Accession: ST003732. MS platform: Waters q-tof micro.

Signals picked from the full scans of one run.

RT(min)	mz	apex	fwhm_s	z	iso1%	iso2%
5.51	603.495	1.8e3	2	1	44	-
5.52	820.613	8.5e3	2	-	-	-
5.52	805.633	5.3e3	5	-	-	-
5.52	826.640	5.1e3	3	-	-	-
5.52	847.640	2.5e3	5	-	-	-
5.52	878.673	1.8e3	2	-	-	-
5.52	629.505	1.6e3	2	-	-	-
5.52	852.628	1.5e3	1	-	-	-
5.52	632.581	1.3e3	3	-	-	-
5.52	663.454	8.7e3	19	-	-	-
5.52	795.573	2.9e3	2	-	-	-
5.52	718.573	2.4e3	6	-	-	-
5.52	808.677	2.1e3	2	-	-	-
5.52	665.470	1.7e3	1	-	-	-
5.52	387.287	1.5e3	2	-	-	-
5.52	844.620	3.8e3	3	1	47	-
5.52	840.571	3.4e3	5	-	-	-
5.52	734.599	1.6e3	4	-	-	-
5.53	812.657	1.1e4	2	-	-	-
5.53	818.548	1.7e3	2	-	-	-
5.53	361.271	1.6e3	2	-	-	-
5.53	392.290	1.4e3	3	-	-	-
5.54	823.642	9.0e3	3	-	-	-
5.54	662.571	8.5e3	3	1	50	-
5.54	810.596	7.3e3	5	-	-	-
5.54	835.666	5.1e3	8	1	73	-
5.54	683.502	4.9e3	4	1	41	-
5.54	709.514	4.3e3	4	1	40	-
5.54	688.584	3.9e3	2	-	-	-
5.54	645.545	2.9e3	3	-	-	-
5.54	892.598	2.6e3	5	-	-	-
5.54	824.547	2.1e3	2	1	33	-
5.54	639.570	2.1e3	3	1	66	-
5.54	831.645	1.8e3	2	-	-	-
5.54	850.637	1.0e4	3	-	-	-
5.54	831.688	7.4e3	2	1	38	-
5.54	667.528	6.7e3	4	1	46	9
5.54	888.643	4.8e3	5	-	-	-
5.54	889.643	4.4e3	3	1	41	-
5.54	688.587	4.4e3	4	1	67	-
